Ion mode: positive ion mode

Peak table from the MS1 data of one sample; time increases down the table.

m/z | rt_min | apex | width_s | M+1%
230.095 | 8.77 | 9.5e4 | 22 | -
515.212 | 8.77 | 8.7e4 | 10 | -
156.070 | 8.77 | 6.8e4 | 10 | -
424.114 | 8.77 | 6.6e4 | 10 | -
336.086 | 8.80 | 4.4e5 | 15 | 10
332.094 | 8.80 | 4.2e5 | 21 | -
175.073 | 8.80 | 2.1e5 | 13 | 20
176.092 | 8.80 | 2.0e5 | 16 | -
258.087 | 8.80 | 1.5e5 | 13 | -
258.083 | 8.80 | 1.3e5 | 13 | -
316.162 | 8.80 | 1.1e5 | 12 | -
460.110 | 8.80 | 9.6e4 | 33 | -
362.083 | 8.80 | 7.9e4 | 16 | -
313.143 | 8.80 | 7.2e4 | 19 | -
177.160 | 8.80 | 5.5e4 | 24 | -
190.050 | 8.80 | 5.1e4 | 22 | -
110.289 | 8.80 | 4.4e4 | 12 | -
117.066 | 8.80 | 4.1e4 | 22 | -
499.215 | 8.82 | 3.2e5 | 18 | 28
294.108 | 8.82 | 2.8e5 | 10 | -
405.208 | 8.82 | 1.8e5 | 16 | -
132.107 | 8.82 | 1.2e5 | 9 | -
463.144 | 8.82 | 9.5e4 | 10 | -
176.080 | 8.82 | 6.7e4 | 12 | -
93.059 | 8.82 | 6.7e4 | 10 | -
312.119 | 8.82 | 6.0e4 | 13 | -
226.122 | 8.82 | 5.5e4 | 24 | -
181.008 | 8.82 | 5.2e4 | 18 | -
207.124 | 8.82 | 5.0e4 | 22 | -
440.918 | 8.82 | 5.0e4 | 10 | -
164.143 | 8.82 | 4.8e4 | 19 | -
411.104 | 8.82 | 4.8e4 | 13 | -
258.215 | 8.85 | 1.7e5 | 6 | -
258.225 | 8.85 | 9.0e4 | 10 | -
120.044 | 8.85 | 5.2e4 | 7 | -
710.094 | 8.85 | 4.8e4 | 13 | -
296.097 | 8.87 | 2.2e5 | 12 | -
285.104 | 8.87 | 1.1e5 | 13 | -
211.019 | 8.87 | 7.9e4 | 13 | -
361.087 | 8.87 | 4.7e4 | 13 | -
301.099 | 8.87 | 4.2e4 | 13 | -
232.043 | 8.90 | 4.2e5 | 9 | -
688.112 | 8.90 | 2.2e5 | 13 | 30
119.045 | 8.90 | 1.7e5 | 13 | -
309.129 | 8.90 | 7.7e4 | 12 | -
74.013 | 8.90 | 5.3e4 | 9 | -
318.078 | 8.90 | 5.1e4 | 12 | -
293.097 | 8.90 | 4.6e4 | 12 | -
214.032 | 8.92 | 2.5e5 | 10 | -
230.186 | 8.92 | 6.3e4 | 24 | -
366.139 | 8.92 | 5.9e4 | 9 | -
488.234 | 8.92 | 5.7e4 | 16 | -
721.505 | 8.92 | 5.3e4 | 22 | -
143.082 | 8.92 | 4.9e4 | 21 | -
223.092 | 8.92 | 4.8e4 | 15 | -
329.145 | 8.95 | 4.1e5 | 13 | 12
237.108 | 8.95 | 2.0e5 | 10 | -
177.051 | 8.95 | 1.8e5 | 10 | -
164.067 | 8.95 | 1.2e5 | 22 | -
236.998 | 8.95 | 4.5e4 | 12 | -
123.040 | 8.97 | 1.3e5 | 21 | -
255.008 | 8.97 | 7.1e4 | 33 | -
427.099 | 9.00 | 7.6e4 | 13 | -
426.104 | 9.00 | 6.5e4 | 7 | -
457.303 | 9.00 | 5.6e4 | 16 | -
154.100 | 9.02 | 1.6e5 | 13 | -
85.052 | 9.02 | 1.1e5 | 6 | -
176.139 | 9.02 | 9.7e4 | 21 | -
461.358 | 9.02 | 8.5e4 | 27 | -
323.094 | 9.05 | 3.9e5 | 26 | -
205.129 | 9.05 | 3.5e5 | 10 | -
370.052 | 9.05 | 2.0e5 | 12 | -
228.111 | 9.05 | 5.8e4 | 6 | -
449.337 | 9.05 | 5.7e4 | 19 | -
191.040 | 9.07 | 2.7e5 | 10 | -
358.163 | 9.07 | 2.1e5 | 13 | -
185.032 | 9.07 | 1.6e5 | 9 | -
244.165 | 9.07 | 9.3e4 | 12 | -
213.160 | 9.07 | 8.0e4 | 13 | -
249.108 | 9.10 | 1.9e5 | 35 | -
315.114 | 9.10 | 1.4e5 | 7 | -
327.007 | 9.10 | 1.3e5 | 27 | -
308.090 | 9.10 | 7.9e4 | 18 | -
130.037 | 9.12 | 3.9e5 | 13 | -
151.048 | 9.12 | 3.6e5 | 12 | -
686.095 | 9.12 | 2.9e5 | 10 | -
152.032 | 9.12 | 1.6e5 | 10 | -
345.077 | 9.12 | 1.6e5 | 9 | -
113.107 | 9.12 | 9.7e4 | 18 | -
75.031 | 9.12 | 9.7e4 | 7 | -
320.090 | 9.12 | 9.2e4 | 13 | -
171.138 | 9.12 | 6.8e4 | 25 | -
85.052 | 9.14 | 3.8e5 | 12 | -
147.061 | 9.14 | 3.3e5 | 13 | -
279.159 | 9.14 | 1.5e5 | 44 | -
163.071 | 9.17 | 1.5e5 | 20 | -
73.901 | 9.17 | 9.0e4 | 9 | -
73.790 | 9.19 | 3.2e5 | 12 | -
768.119 | 9.19 | 2.7e5 | 7 | -
85.028 | 9.19 | 2.3e5 | 19 | -
75.031 | 9.19 | 1.7e5 | 7 | -
73.789 | 9.19 | 1.7e5 | 12 | -
172.152 | 9.19 | 1.2e5 | 23 | -
123.055 | 9.22 | 3.9e5 | 19 | -
410.073 | 9.22 | 2.8e5 | 13 | -
74.023 | 9.22 | 2.4e5 | 10 | -
374.129 | 9.22 | 2.3e5 | 12 | -
155.043 | 9.22 | 2.2e5 | 9 | -
80.049 | 9.22 | 1.2e5 | 18 | -
506.130 | 9.22 | 1.2e5 | 12 | -
414.104 | 9.22 | 1.0e5 | 13 | -
73.028 | 9.22 | 9.0e4 | 20 | -
112.039 | 9.22 | 8.2e4 | 31 | -
147.086 | 9.24 | 4.4e5 | 15 | -
130.067 | 9.24 | 2.7e5 | 15 | -
848.132 | 9.27 | 3.9e5 | 12 | -
393.081 | 9.27 | 1.5e5 | 18 | -
147.126 | 9.29 | 2.5e5 | 6 | -
483.109 | 9.29 | 2.0e5 | 10 | -
132.121 | 9.29 | 1.3e5 | 23 | -
114.055 | 9.29 | 1.1e5 | 39 | -
132.102 | 9.29 | 8.5e4 | 23 | -
198.049 | 9.29 | 6.3e4 | 7 | -
361.182 | 9.31 | 2.3e5 | 15 | -
159.040 | 9.31 | 2.0e5 | 13 | -
377.028 | 9.31 | 1.5e5 | 12 | -
253.058 | 9.31 | 1.1e5 | 10 | -
144.982 | 9.34 | 3.2e5 | 233 | -
146.980 | 9.34 | 1.7e5 | 37 | -
278.086 | 9.34 | 1.5e5 | 20 | -
178.123 | 9.34 | 1.2e5 | 7 | -
391.047 | 9.34 | 1.1e5 | 9 | -
389.011 | 9.34 | 9.3e4 | 12 | -
176.067 | 9.36 | 4.0e5 | 15 | -
473.119 | 9.36 | 3.2e5 | 12 | 20
492.114 | 9.36 | 3.1e5 | 12 | -
742.093 | 9.36 | 3.0e5 | 16 | -
113.023 | 9.36 | 1.9e5 | 12 | -
176.055 | 9.36 | 1.4e5 | 13 | -
329.004 | 9.36 | 1.2e5 | 17 | -
351.055 | 9.36 | 1.2e5 | 19 | -
570.075 | 9.36 | 1.1e5 | 12 | -
70.029 | 9.36 | 1.0e5 | 9 | -
280.102 | 9.36 | 9.8e4 | 16 | -
296.097 | 9.36 | 9.3e4 | 19 | -
293.084 | 9.36 | 8.0e4 | 7 | -
553.049 | 9.36 | 7.4e4 | 13 | -
430.064 | 9.39 | 4.6e5 | 17 | -
293.097 | 9.39 | 3.5e5 | 16 | -
86.060 | 9.39 | 3.2e5 | 16 | -
114.091 | 9.39 | 3.1e5 | 29 | -
157.061 | 9.39 | 2.9e5 | 12 | -
413.037 | 9.39 | 2.6e5 | 18 | -
218.066 | 9.39 | 2.2e5 | 16 | -
372.044 | 9.39 | 2.1e5 | 12 | -
395.027 | 9.39 | 2.0e5 | 15 | -
228.090 | 9.39 | 2.0e5 | 31 | -
312.091 | 9.39 | 1.8e5 | 19 | -
398.016 | 9.39 | 1.7e5 | 16 | -
215.066 | 9.39 | 1.6e5 | 15 | -
323.144 | 9.39 | 1.5e5 | 16 | -
554.116 | 9.39 | 1.4e5 | 12 | -
230.027 | 9.39 | 1.3e5 | 10 | -
313.011 | 9.39 | 1.2e5 | 15 | -
100.076 | 9.39 | 1.2e5 | 13 | -
575.031 | 9.39 | 1.1e5 | 15 | -
208.045 | 9.39 | 1.1e5 | 15 | -
386.092 | 9.39 | 1.0e5 | 13 | -
284.294 | 9.39 | 1.0e5 | 10 | -
218.995 | 9.39 | 7.0e4 | 12 | -
319.063 | 9.39 | 6.7e4 | 9 | -
99.055 | 9.39 | 6.1e4 | 10 | -
210.061 | 9.41 | 4.7e5 | 16 | -
435.019 | 9.41 | 4.7e5 | 16 | -
394.078 | 9.41 | 4.3e5 | 25 | -
232.042 | 9.41 | 4.1e5 | 16 | -
159.029 | 9.41 | 3.9e5 | 15 | -
87.044 | 9.41 | 3.3e5 | 13 | -
106.050 | 9.41 | 3.0e5 | 9 | -
101.060 | 9.41 | 2.9e5 | 12 | -
272.043 | 9.41 | 2.6e5 | 16 | -
461.016 | 9.41 | 2.2e5 | 13 | -
268.102 | 9.41 | 2.1e5 | 18 | -
133.021 | 9.41 | 1.8e5 | 10 | -
738.132 | 9.41 | 1.6e5 | 15 | -
408.093 | 9.41 | 1.5e5 | 10 | -
209.077 | 9.41 | 1.4e5 | 28 | -
111.008 | 9.41 | 1.4e5 | 10 | -
97.028 | 9.41 | 1.4e5 | 26 | -
173.056 | 9.41 | 1.3e5 | 15 | -
225.071 | 9.41 | 1.3e5 | 20 | -
593.042 | 9.41 | 1.2e5 | 13 | -
276.071 | 9.41 | 1.2e5 | 13 | -
144.029 | 9.41 | 1.0e5 | 15 | -
185.056 | 9.41 | 1.0e5 | 10 | -
321.092 | 9.41 | 9.8e4 | 16 | -
172.116 | 9.41 | 8.9e4 | 16 | -
128.034 | 9.41 | 8.8e4 | 10 | -
140.034 | 9.41 | 8.8e4 | 9 | -
412.053 | 9.41 | 8.4e4 | 10 | -
154.050 | 9.41 | 7.8e4 | 22 | -
666.131 | 9.44 | 2.8e5 | 15 | 33
426.104 | 9.44 | 2.4e5 | 15 | -
339.102 | 9.44 | 2.2e5 | 19 | -
364.055 | 9.44 | 2.2e5 | 12 | 37
240.047 | 9.44 | 1.9e5 | 9 | -
217.082 | 9.44 | 1.5e5 | 10 | -
256.263 | 9.44 | 1.4e5 | 15 | -
146.045 | 9.44 | 1.3e5 | 15 | -
156.029 | 9.44 | 1.3e5 | 16 | -
566.061 | 9.44 | 1.1e5 | 10 | -
342.103 | 9.44 | 1.1e5 | 10 | -
379.102 | 9.44 | 9.6e4 | 6 | -
367.102 | 9.44 | 9.2e4 | 7 | -
327.008 | 9.44 | 8.7e4 | 10 | -
395.093 | 9.44 | 7.2e4 | 10 | -
316.063 | 9.44 | 6.8e4 | 10 | -
276.195 | 9.44 | 6.6e4 | 10 | -
214.032 | 9.44 | 6.4e4 | 9 | -
380.099 | 9.46 | 4.0e5 | 12 | -
431.059 | 9.46 | 2.6e5 | 12 | -
263.087 | 9.46 | 2.2e5 | 10 | -
375.053 | 9.46 | 2.1e5 | 13 | -
567.053 | 9.46 | 2.1e5 | 20 | -
588.086 | 9.46 | 1.6e5 | 16 | -
438.104 | 9.46 | 1.1e5 | 13 | -
214.995 | 9.46 | 9.6e4 | 9 | -
182.045 | 9.46 | 8.2e4 | 15 | -
372.544 | 9.46 | 6.8e4 | 12 | -
368.098 | 9.48 | 3.3e5 | 13 | -
252.071 | 9.48 | 2.8e5 | 9 | -
284.028 | 9.48 | 2.7e5 | 16 | -
385.054 | 9.48 | 2.7e5 | 10 | -
206.066 | 9.48 | 2.4e5 | 16 | -
559.057 | 9.48 | 1.5e5 | 10 | 55
276.040 | 9.48 | 1.3e5 | 12 | -
366.083 | 9.48 | 1.3e5 | 9 | -
292.972 | 9.48 | 1.0e5 | 15 | -
315.011 | 9.48 | 1.0e5 | 15 | -
456.061 | 9.48 | 8.2e4 | 10 | -
266.123 | 9.48 | 6.6e4 | 6 | -
436.088 | 9.51 | 4.7e5 | 6 | 23
142.032 | 9.51 | 2.6e5 | 10 | -
384.079 | 9.51 | 2.1e5 | 7 | -
134.045 | 9.51 | 2.1e5 | 7 | -
210.097 | 9.51 | 1.5e5 | 10 | -
234.077 | 9.51 | 1.3e5 | 12 | -
419.110 | 9.51 | 1.2e5 | 18 | -
435.092 | 9.51 | 1.2e5 | 6 | -
117.066 | 9.51 | 1.2e5 | 9 | -
412.138 | 9.51 | 1.1e5 | 12 | -
190.107 | 9.51 | 1.0e5 | 22 | -
178.071 | 9.51 | 1.0e5 | 12 | -
364.104 | 9.51 | 9.8e4 | 7 | -
157.080 | 9.51 | 9.7e4 | 20 | -
391.097 | 9.51 | 9.1e4 | 15 | -
536.165 | 9.51 | 8.9e4 | 15 | -
78.017 | 9.51 | 6.4e4 | 6 | -
249.108 | 9.53 | 3.9e5 | 9 | -
231.097 | 9.53 | 3.8e5 | 9 | -
250.092 | 9.53 | 3.8e5 | 15 | -
84.043 | 9.53 | 3.7e5 | 9 | -
185.092 | 9.53 | 3.4e5 | 4 | -
298.096 | 9.53 | 3.3e5 | 15 | -
291.064 | 9.53 | 3.3e5 | 9 | -
245.058 | 9.53 | 2.4e5 | 12 | -
281.061 | 9.53 | 2.1e5 | 26 | -
247.092 | 9.53 | 2.1e5 | 4 | -
294.081 | 9.53 | 2.0e5 | 15 | -
290.080 | 9.53 | 2.0e5 | 12 | -
88.112 | 9.53 | 1.9e5 | 10 | -
391.018 | 9.53 | 1.5e5 | 13 | -
324.092 | 9.53 | 1.4e5 | 18 | -
173.092 | 9.53 | 1.3e5 | 10 | -
277.102 | 9.53 | 1.1e5 | 10 | -
245.113 | 9.53 | 1.1e5 | 22 | -
181.044 | 9.53 | 9.3e4 | 7 | -
668.140 | 9.56 | 3.0e5 | 9 | -
77.021 | 9.56 | 2.4e5 | 12 | -
92.046 | 9.56 | 2.2e5 | 7 | -
396.094 | 9.56 | 1.6e5 | 28 | -
387.139 | 9.56 | 1.4e5 | 9 | -
109.054 | 9.56 | 1.3e5 | 6 | -
160.060 | 9.56 | 1.1e5 | 13 | -
96.044 | 9.56 | 1.0e5 | 26 | -
194.118 | 9.56 | 1.0e5 | 12 | -
232.092 | 9.56 | 8.4e4 | 16 | -
507.114 | 9.58 | 3.1e5 | 12 | -
307.952 | 9.58 | 2.7e5 | 6 | -
238.045 | 9.58 | 1.8e5 | 7 | -
171.073 | 9.58 | 1.3e5 | 7 | -
583.162 | 9.58 | 1.0e5 | 7 | -
111.055 | 9.58 | 9.8e4 | 19 | -
130.089 | 9.61 | 4.4e5 | 16 | -
85.028 | 9.61 | 3.4e5 | 18 | -
519.179 | 9.61 | 3.3e5 | 10 | -
175.071 | 9.61 | 1.4e5 | 12 | -
637.156 | 9.63 | 3.4e5 | 9 | -
366.143 | 9.63 | 2.2e5 | 12 | -
89.055 | 9.63 | 1.5e5 | 19 | -
199.180 | 9.63 | 1.3e5 | 23 | -
130.011 | 9.66 | 4.7e5 | 22 | -
172.060 | 9.66 | 2.2e5 | 22 | -
131.056 | 9.66 | 2.1e5 | 10 | -
295.113 | 9.66 | 1.8e5 | 19 | -
195.123 | 9.66 | 1.6e5 | 70 | -
244.165 | 9.66 | 1.5e5 | 32 | -
425.044 | 9.66 | 1.2e5 | 22 | -
85.052 | 9.66 | 1.2e5 | 13 | -
384.114 | 9.66 | 9.9e4 | 13 | -
189.087 | 9.66 | 8.4e4 | 19 | -
115.050 | 9.68 | 2.4e5 | 92 | -
566.105 | 9.68 | 2.2e5 | 16 | -
399.129 | 9.70 | 1.9e5 | 7 | -
551.158 | 9.70 | 1.4e5 | 15 | -
107.065 | 9.70 | 1.1e5 | 9 | -
535.122 | 9.70 | 9.7e4 | 9 | -
86.096 | 9.73 | 4.5e5 | 18 | -
368.090 | 9.73 | 3.8e5 | 13 | -
317.082 | 9.73 | 2.3e5 | 13 | -
80.973 | 9.73 | 2.0e5 | 10 | -
420.071 | 9.73 | 1.3e5 | 16 | -
129.102 | 9.73 | 9.8e4 | 25 | -
242.126 | 9.75 | 4.1e5 | 21 | -
130.090 | 9.75 | 3.3e5 | 18 | -
550.205 | 9.75 | 3.1e5 | 9 | -
71.073 | 9.75 | 2.5e5 | 10 | -
153.071 | 9.75 | 2.2e5 | 19 | -
573.138 | 9.75 | 1.1e5 | 10 | -
331.126 | 9.75 | 9.9e4 | 12 | -
71.072 | 9.75 | 6.7e4 | 15 | -
146.165 | 9.78 | 3.9e5 | 25 | -
80.973 | 9.78 | 1.9e5 | 7 | -
572.186 | 9.78 | 1.1e5 | 7 | -
166.097 | 9.78 | 8.4e4 | 28 | -
378.123 | 9.80 | 1.9e5 | 9 | -
183.811 | 9.80 | 1.8e5 | 7 | -
264.047 | 9.80 | 1.6e5 | 19 | -
166.026 | 9.80 | 1.5e5 | 18 | -
74.096 | 9.80 | 1.3e5 | 49 | -
353.096 | 9.80 | 1.3e5 | 13 | -
251.185 | 9.80 | 1.2e5 | 368 | -
72.081 | 9.80 | 1.2e5 | 10 | -
161.165 | 9.80 | 9.4e4 | 9 | -
127.050 | 9.80 | 6.4e4 | 18 | -
184.096 | 9.83 | 2.2e5 | 12 | -
446.068 | 9.83 | 1.6e5 | 18 | -
232.081 | 9.83 | 8.0e4 | 19 | -
393.290 | 9.83 | 7.8e4 | 15 | -
129.139 | 9.85 | 9.6e4 | 10 | -
340.027 | 9.88 | 1.7e5 | 15 | -
71.073 | 9.88 | 1.2e5 | 7 | -
224.128 | 9.88 | 1.1e5 | 509 | -
536.165 | 9.88 | 1.0e5 | 100 | -
284.032 | 9.88 | 9.2e4 | 6 | -
176.139 | 9.88 | 8.6e4 | 10 | -
358.121 | 9.88 | 8.1e4 | 6 | -
386.054 | 9.90 | 1.8e5 | 7 | -
88.039 | 9.90 | 1.8e5 | 13 | -
178.123 | 9.90 | 1.6e5 | 110 | -
400.050 | 9.90 | 1.3e5 | 7 | -
307.063 | 9.90 | 1.1e5 | 13 | -
298.039 | 9.90 | 1.1e5 | 25 | -
176.055 | 9.90 | 9.3e4 | 10 | -
760.583 | 9.90 | 7.6e4 | 27 | -
86.060 | 9.90 | 7.4e4 | 140 | -
95.060 | 9.90 | 4.1e4 | 7 | -
124.087 | 9.92 | 4.3e5 | 180 | -
189.196 | 9.92 | 3.2e5 | 72 | -
336.139 | 9.92 | 1.9e5 | 12 | -
263.049 | 9.92 | 1.7e5 | 27 | -
413.108 | 9.92 | 1.4e5 | 10 | -
345.105 | 9.92 | 1.4e5 | 15 | -
92.046 | 9.92 | 1.2e5 | 10 | -
561.134 | 9.92 | 1.2e5 | 7 | -
572.064 | 9.92 | 1.2e5 | 10 | -
234.108 | 9.92 | 1.2e5 | 12 | -
184.041 | 9.92 | 7.7e4 | 7 | -
558.068 | 9.92 | 7.7e4 | 9 | -
121.045 | 9.92 | 7.7e4 | 7 | -
205.191 | 9.92 | 7.6e4 | 72 | -
473.264 | 9.92 | 5.9e4 | 75 | -
574.027 | 9.92 | 5.7e4 | 13 | -
194.066 | 9.92 | 4.8e4 | 27 | -
364.072 | 9.95 | 2.9e5 | 13 | -
416.053 | 9.95 | 1.7e5 | 15 | -
280.102 | 9.95 | 1.5e5 | 31 | -
173.201 | 9.95 | 1.4e5 | 125 | -
234.097 | 9.95 | 1.3e5 | 10 | -
357.038 | 9.95 | 1.3e5 | 16 | -
327.007 | 9.95 | 1.1e5 | 36 | -
74.023 | 9.95 | 8.8e4 | 15 | -
175.025 | 9.95 | 8.6e4 | 12 | -
500.073 | 9.95 | 6.9e4 | 9 | -
560.077 | 9.95 | 6.2e4 | 12 | -
371.314 | 9.95 | 5.5e4 | 18 | -
141.066 | 9.95 | 5.2e4 | 324 | -
248.169 | 9.95 | 4.6e4 | 9 | -
146.081 | 9.95 | 4.2e4 | 36 | -
391.097 | 9.97 | 9.8e4 | 16 | -
